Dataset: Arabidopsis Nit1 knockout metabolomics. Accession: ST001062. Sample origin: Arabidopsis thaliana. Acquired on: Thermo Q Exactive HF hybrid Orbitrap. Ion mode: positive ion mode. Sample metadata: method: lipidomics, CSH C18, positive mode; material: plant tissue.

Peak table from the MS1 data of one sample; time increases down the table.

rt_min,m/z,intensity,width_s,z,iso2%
2.98,209.154,5.4e5,2,-,-
2.99,1154.004,3.5e6,2,3,-
2.99,1161.666,1.2e6,2,1,-
2.99,991.562,1.2e6,4,1,-
2.99,1162.000,1.1e6,2,-,-
2.99,611.468,9.2e5,4,1,6
2.99,466.374,7.6e5,2,-,-
2.99,1162.334,7.1e5,2,-,-
3.00,345.300,4.8e6,2,1,-
3.00,362.327,3.7e6,2,1,-
3.00,801.478,2.6e6,4,-,-
3.00,796.520,1.7e6,4,1,-
3.00,711.576,1.1e6,2,1,-
3.00,986.606,1.0e6,4,1,25
3.00,327.290,9.7e5,2,1,-
3.00,970.611,8.1e5,4,1,23
3.00,435.270,7.8e5,3,1,-
3.01,975.566,1.9e6,4,1,22
3.01,284.295,1.7e6,2,1,-
3.02,792.519,1.4e6,3,1,-
3.02,829.507,1.1e6,4,1,14
3.02,555.315,7.8e5,7,1,-
3.02,799.463,7.5e5,2,1,-
3.02,544.364,5.8e5,2,-,-
3.02,845.503,5.3e5,2,1,-
3.03,808.475,5.0e6,2,1,11
3.03,810.533,2.8e6,4,1,-
3.03,830.457,1.2e6,3,1,13
3.04,973.551,1.5e6,4,1,-
3.04,968.596,5.3e5,4,1,-
3.05,780.526,2.9e6,2,1,15
3.05,583.437,2.6e6,2,1,-
3.05,745.490,9.5e5,2,1,17
3.05,748.476,5.8e5,2,-,-
3.06,1059.845,8.5e5,9,2,-
3.07,600.417,2.2e6,4,-,-
3.07,778.511,1.9e6,2,1,-
3.07,181.122,1.2e6,3,-,-
3.07,796.550,9.9e5,2,1,-
3.07,1060.096,9.6e5,10,1,-
3.07,918.661,8.1e5,2,2,-
3.07,150.354,7.5e5,3,-,-
3.07,491.352,6.9e5,2,1,-
3.07,599.433,6.6e5,2,-,-
3.07,581.421,6.1e5,2,1,-
3.07,467.280,5.4e5,2,-,-
3.08,1076.901,3.1e6,3,3,-
3.08,827.492,1.2e6,4,1,-
3.08,311.237,4.8e6,2,1,-
3.08,550.359,1.4e6,6,1,-
3.08,1082.573,6.4e5,3,3,-
3.08,1084.232,6.0e5,2,3,-
3.09,607.293,7.0e5,2,1,-
3.09,1005.578,6.6e5,2,1,-
3.10,455.335,5.1e6,3,1,4
3.10,599.410,1.7e6,4,-,-
3.10,450.380,1.7e6,3,1,-
3.10,478.411,7.6e5,2,1,-
3.10,854.555,6.5e5,4,1,20
3.10,415.342,6.1e5,3,-,-
3.11,379.264,3.0e6,3,1,-
3.11,363.269,1.1e6,3,1,-
3.11,366.264,7.5e5,24,-,-
3.11,741.471,6.0e5,3,1,-
3.12,324.217,4.5e6,32,1,4
3.12,584.420,4.3e6,7,-,-
3.12,301.141,3.5e6,10,1,-
3.12,810.537,3.3e6,2,1,-
3.12,623.408,2.1e6,11,-,-
3.12,437.342,1.3e6,2,1,-
3.13,757.466,6.7e5,3,1,-
3.13,440.789,6.5e5,3,2,-
3.13,814.559,5.7e5,8,1,-
3.14,441.394,2.2e6,2,1,-
3.14,481.387,1.5e6,2,-,-
3.14,846.566,6.2e5,3,1,-
3.14,341.269,5.7e5,2,-,-
3.14,489.280,2.0e6,4,1,-
3.14,641.403,9.4e5,2,1,-
3.14,636.448,8.9e5,3,1,-
3.14,214.099,8.3e5,3,-,-
3.15,754.466,2.4e6,2,1,-
3.15,479.252,1.9e6,3,1,28
3.15,811.497,1.8e6,2,-,-
3.15,567.421,1.7e6,4,1,-
3.15,812.503,1.7e6,2,-,-
3.15,708.519,1.3e6,2,1,-
3.15,788.544,1.1e6,3,1,-
3.15,770.533,7.7e5,2,-,-
3.15,655.419,7.4e5,3,-,-
3.15,650.464,5.8e5,2,-,-
3.15,258.098,5.1e5,160,-,-
3.15,265.253,5.0e5,3,-,-
3.16,819.597,4.5e6,2,1,16
3.16,778.510,3.9e6,2,1,-
3.16,599.433,8.0e5,2,-,-
3.16,761.484,6.2e5,2,1,-
3.16,581.421,5.9e5,2,-,-
3.16,437.267,3.5e6,3,1,7
3.16,600.417,3.3e6,5,-,-
3.16,826.560,3.1e6,2,1,14
3.16,485.361,8.4e5,3,-,-
3.17,1148.672,1.4e6,2,3,-
3.17,131.163,9.3e5,4,-,-
3.17,624.411,8.9e5,11,-,-
3.17,786.529,6.0e5,3,1,-
3.17,463.379,5.4e5,3,-,-
3.19,214.102,1.1e6,12,-,-
3.19,826.521,1.7e6,2,1,13
3.19,844.496,6.2e5,2,-,-
3.20,310.311,3.8e6,3,1,-
3.20,852.576,2.7e6,2,1,15
3.20,599.410,1.3e6,4,-,-
3.20,822.566,1.3e6,4,1,-
3.20,359.316,1.1e6,3,-,-
3.20,803.494,1.1e6,2,-,-
3.20,150.353,8.4e5,2,-,-
3.20,491.352,5.8e5,2,1,-
3.20,481.387,5.8e5,1,-,-
3.20,150.357,5.6e5,2,-,-
3.20,782.538,5.5e5,3,1,-
3.20,341.305,5.4e5,2,-,-
3.20,523.361,5.2e5,2,-,-
3.21,828.494,2.4e6,2,-,-
3.21,833.449,7.6e5,2,-,-
3.21,407.368,5.6e5,4,1,-
3.22,796.549,5.0e6,6,1,-
3.22,666.471,3.3e6,2,1,-
3.22,301.141,2.3e6,5,1,-
3.22,436.342,1.9e6,4,1,-
3.22,413.267,1.3e6,5,1,-
3.22,688.453,1.2e6,2,1,-
3.22,722.477,8.8e5,2,1,-
3.22,478.390,8.5e5,8,-,-
3.22,818.530,7.4e5,3,1,-
3.22,325.221,6.7e5,5,-,-
3.23,141.001,3.6e6,9,-,-
3.23,830.555,2.1e6,2,1,14
3.23,433.799,8.7e5,3,2,-
3.23,973.551,8.5e5,3,1,-
3.23,410.778,7.1e5,5,2,-
3.24,163.133,1.7e6,31,-,-
3.24,806.457,1.3e6,2,-,-
3.24,441.797,9.5e5,3,2,-
3.24,975.564,8.8e5,2,1,-
3.24,441.373,6.0e5,2,1,-
3.24,565.404,5.3e5,4,1,-
3.24,922.579,5.2e5,3,1,-
3.24,181.122,1.9e6,3,1,-
3.24,190.620,8.5e5,2,-,-
3.24,827.492,5.3e5,2,-,-
3.25,819.443,3.2e6,2,1,39
3.25,778.510,2.4e6,2,1,-
3.25,1071.569,1.2e6,2,3,-
3.25,527.338,1.1e6,3,-,-
3.25,214.102,8.8e5,3,-,-
3.25,786.528,8.1e5,3,-,-
3.26,812.545,3.7e6,5,1,-
3.26,814.485,2.2e6,2,1,54
3.26,848.581,2.2e6,6,1,-
3.26,829.508,2.2e6,4,1,19
3.26,810.528,2.0e6,2,1,-
3.26,567.421,1.3e6,3,1,-
3.26,140.068,1.2e6,1,-,-
3.26,156.113,1.0e6,87,-,-
3.26,820.550,1.0e6,9,1,-
3.26,298.311,1.0e6,2,-,-
3.26,842.562,7.8e5,1,-,-
3.26,397.272,5.1e6,3,1,-
3.26,794.534,4.2e6,3,1,-
3.26,600.417,3.3e6,3,-,-
3.26,489.313,1.8e6,2,1,-
3.26,736.598,1.1e6,2,2,-
3.26,822.528,8.0e5,2,1,-
3.26,506.340,6.7e5,2,-,-
3.26,404.373,5.9e5,2,-,-
3.27,267.268,4.5e6,3,1,-
3.27,557.443,1.7e6,2,2,-
3.27,285.279,1.1e6,3,-,-
3.27,216.095,8.9e5,33,-,-
3.27,660.461,6.0e5,3,-,-
3.27,754.502,5.7e5,2,-,-
3.27,970.610,5.2e5,5,1,-
3.28,773.520,4.2e6,3,1,11
3.28,780.525,3.3e6,3,1,27
3.28,682.467,1.6e6,2,1,-
3.29,806.537,4.8e6,3,1,-
3.29,776.508,3.9e6,2,1,-
3.29,589.411,3.0e6,2,1,-
3.29,856.571,2.0e6,3,1,-
3.29,629.403,1.6e6,2,-,-
3.29,382.290,1.6e6,2,-,-
3.29,772.513,1.4e6,2,-,-
3.29,140.068,1.3e6,2,-,-
3.29,365.324,1.0e6,3,-,-
3.29,755.508,7.6e5,3,1,-
3.29,624.411,6.2e5,3,-,-
3.29,284.295,5.8e5,2,-,-
3.29,736.492,4.9e6,2,1,-
3.29,787.497,1.6e6,2,-,-
3.29,790.559,1.5e6,2,1,-
3.29,758.473,1.2e6,2,-,-
3.29,759.479,1.0e6,2,1,-
3.29,335.259,9.2e5,2,-,-
3.29,627.463,8.6e5,3,1,-
3.29,214.074,8.2e5,6,-,-
3.29,744.518,6.9e5,2,1,-
3.29,420.291,6.3e5,2,-,-
3.30,798.566,2.0e6,3,1,18
3.31,262.253,3.6e6,2,1,-
3.31,141.001,3.2e6,5,-,-
3.31,336.326,2.5e6,2,1,-
3.31,567.421,1.9e6,3,1,-
3.31,449.286,6.8e5,2,-,-
3.32,817.472,3.6e6,2,1,11
3.32,819.442,1.9e6,2,1,42
3.32,783.466,6.4e5,4,-,-
3.33,441.797,8.9e5,3,2,-
3.34,628.196,2.4e6,2,1,47
3.34,815.528,7.5e5,3,1,-
3.34,607.419,5.4e5,2,1,-
3.34,730.467,1.9e6,2,1,12
3.34,882.587,1.7e6,4,1,24
3.34,214.100,9.1e5,9,-,-
3.34,788.545,8.8e5,3,1,-
3.34,838.568,8.8e5,2,1,14
3.35,843.524,2.2e6,3,1,15
3.35,826.523,5.6e5,4,1,23
3.36,479.353,2.7e6,2,1,6
3.36,413.342,1.4e6,3,1,-
3.36,519.345,7.2e5,2,1,-
3.36,542.422,7.1e5,2,-,-
3.36,1002.601,5.1e5,3,1,28
3.36,664.456,5.0e5,3,1,-
3.36,419.331,5.0e5,2,-,-
3.37,324.217,4.2e6,8,-,-
3.37,301.141,4.1e6,7,1,3
3.37,401.342,1.5e6,2,1,-
3.37,312.327,1.1e6,2,-,-
3.37,1007.556,7.6e5,3,1,21
3.37,786.486,7.3e5,3,-,-
3.37,447.384,6.4e5,2,1,-
3.39,854.592,3.4e6,3,1,14
3.39,798.565,2.9e6,4,-,-
3.39,325.221,8.4e5,8,1,-
3.39,820.548,7.9e5,7,1,-
3.39,686.477,7.7e5,2,1,-
3.39,815.564,7.5e5,4,-,-
3.39,765.457,7.2e5,3,1,17
3.39,420.774,6.4e5,3,2,-
3.39,876.574,6.1e5,2,1,-
3.39,824.544,5.8e5,2,1,-
3.40,214.080,1.1e6,8,-,-
3.40,427.800,7.3e5,3,1,22
3.40,428.301,6.7e5,2,-,-
3.40,840.540,1.7e6,4,1,12
3.41,336.233,6.4e5,2,-,-
3.42,583.416,9.1e5,3,-,-
3.42,846.514,9.1e5,2,-,-
3.42,776.508,7.3e5,2,1,-
3.42,312.326,6.4e5,2,-,-
3.42,851.470,6.3e5,2,1,-
3.43,772.550,4.9e6,5,1,13
3.43,815.528,1.2e6,2,1,-
3.43,830.510,1.2e6,2,1,-
3.43,411.786,7.2e5,10,2,-
3.43,434.807,7.1e5,3,-,-
3.43,1007.556,5.1e5,1,1,-
3.43,462.343,1.1e6,1,-,-
3.43,587.466,1.1e6,2,1,-
3.43,442.805,8.3e5,3,2,-
3.44,137.854,5.3e6,2,-,-
3.44,459.362,4.9e6,2,1,8
3.44,796.550,4.1e6,3,1,-
3.44,788.545,3.6e6,3,1,11
3.44,137.857,3.5e6,2,-,-
3.44,345.258,3.5e6,2,1,-
3.44,549.411,3.3e6,3,-,-
3.44,307.242,2.9e6,2,1,-
3.44,850.596,2.8e6,3,1,15
3.44,784.558,2.4e6,3,1,-
3.44,138.104,2.3e6,2,-,-
3.44,550.413,2.0e6,3,-,-
3.44,822.566,1.9e6,3,1,-
3.44,1119.854,1.7e6,2,1,-
3.44,429.316,1.6e6,3,-,-
3.44,138.108,1.5e6,2,-,-
3.44,471.363,1.5e6,2,-,-
3.44,191.071,1.5e6,3,-,-
3.44,730.467,1.4e6,2,1,-
3.44,175.148,1.3e6,2,-,-
3.44,823.520,9.7e5,3,1,-
3.44,430.320,9.7e5,2,-,-
3.44,321.258,8.4e5,2,-,-
3.44,411.305,8.3e5,2,-,-
3.44,145.101,8.3e5,2,-,-
3.44,267.211,7.8e5,2,-,-
3.44,193.159,7.4e5,2,-,-
3.44,285.221,7.3e5,2,-,-
3.44,128.062,7.1e5,2,-,-
3.44,141.070,6.5e5,2,-,-
3.44,135.117,5.9e5,2,-,-
3.44,605.479,5.7e5,2,-,-
3.44,129.070,5.7e5,1,-,-
3.44,133.101,5.3e5,3,-,-
3.44,201.164,5.2e5,2,-,-
3.44,187.058,5.0e5,33,-,-
3.45,492.405,3.1e6,3,1,-
3.45,167.034,2.7e6,3,-,-
3.45,627.478,1.8e6,3,1,-
3.45,209.081,1.6e6,3,-,-
3.45,261.149,1.4e6,2,-,-
3.45,1159.846,5.9e5,2,1,-
3.46,591.417,5.0e6,3,2,-
3.46,875.632,2.8e6,3,2,-
3.46,121.029,1.4e6,3,-,-
3.46,953.581,1.1e6,4,1,-
3.46,464.373,9.4e5,3,1,-
3.46,435.322,9.4e5,3,-,-
3.46,803.545,7.4e5,2,-,-
3.46,969.576,6.5e5,3,1,-
3.46,429.241,6.2e5,2,-,-
3.46,595.416,5.7e5,3,-,-
3.46,810.526,5.6e5,3,-,-
3.46,811.498,3.5e6,2,1,-
3.46,812.545,2.9e6,3,1,-
3.46,794.533,1.4e6,5,1,-
3.46,834.528,9.6e5,2,-,-
3.46,341.285,7.9e5,2,-,-
3.46,406.776,5.6e5,3,-,-
3.47,724.492,8.1e5,3,-,-
3.48,458.421,2.7e6,2,1,-
3.48,259.191,1.9e6,2,1,-
3.48,424.794,1.9e6,5,2,-
3.48,813.511,1.7e6,2,-,-
3.48,787.498,9.7e5,4,1,-
3.48,472.437,8.1e5,2,-,-
3.48,241.180,5.2e5,2,-,-
3.48,770.534,4.0e6,3,1,-
3.48,798.565,3.0e6,3,1,-
3.48,614.491,1.3e6,3,1,-
3.48,824.542,6.8e5,2,1,-
3.48,451.394,5.9e5,3,-,-
3.48,571.431,5.1e5,2,2,-
3.49,848.581,3.9e6,5,1,-
3.49,861.480,3.8e6,3,1,17
3.49,806.536,2.3e6,8,1,-
3.49,782.541,2.2e6,2,1,-
3.49,236.168,1.8e6,60,1,-
3.49,584.422,1.5e6,3,-,-
3.49,814.560,1.4e6,2,1,24
3.49,486.431,1.4e6,2,1,-
3.49,877.486,1.3e6,3,1,-
3.49,568.230,1.2e6,2,-,-
3.49,826.566,1.0e6,2,1,-
3.49,823.569,7.1e5,2,1,-
3.49,836.586,6.8e5,4,1,-
3.49,884.557,6.5e5,3,1,-
3.49,762.518,6.1e5,2,-,-
3.49,900.563,6.1e5,2,1,-
3.49,214.127,5.7e5,2,-,-
3.50,855.503,3.8e6,2,-,-
3.50,796.550,3.1e6,4,1,-
3.50,468.442,1.7e6,2,1,-
3.50,613.483,1.3e6,3,-,-
3.50,712.492,1.1e6,2,1,-
3.50,413.784,8.5e5,3,2,-
3.50,754.503,8.5e5,3,1,-
3.50,583.415,8.1e5,3,-,-
3.50,775.535,7.3e5,2,1,-
3.50,443.389,7.1e5,2,-,-
3.50,181.122,5.3e5,3,-,-
3.50,774.565,4.4e6,2,1,12
3.50,421.781,8.2e5,3,2,-
3.50,393.291,7.3e5,20,-,-
3.51,298.311,1.6e6,2,1,-
3.51,214.101,1.0e6,6,-,-
3.51,214.074,5.1e5,3,-,-
3.52,764.532,3.0e6,3,1,13
3.52,557.421,2.5e6,2,1,9
3.52,782.499,2.2e6,3,1,-
3.52,593.457,9.9e5,3,1,-
3.52,403.771,9.3e5,7,2,-
3.52,477.410,7.3e5,3,1,-
3.52,306.279,6.3e5,3,-,-
3.52,429.797,5.3e5,3,2,-
3.52,307.227,5.2e5,2,-,-
3.53,760.490,3.8e6,2,1,11
3.53,832.571,3.8e6,2,1,-
3.53,815.528,1.4e6,2,-,-
3.53,337.274,1.0e6,2,-,-
3.53,304.264,9.5e5,2,-,-
3.53,755.535,7.5e5,2,-,-
3.53,757.430,7.2e5,2,1,-
3.53,787.453,7.2e5,2,1,-
3.53,783.568,6.9e5,2,1,-
3.53,720.497,5.8e5,2,1,-
3.53,159.011,5.0e5,47,-,-
3.53,312.326,3.4e6,2,1,-
3.53,813.513,3.4e6,2,1,-
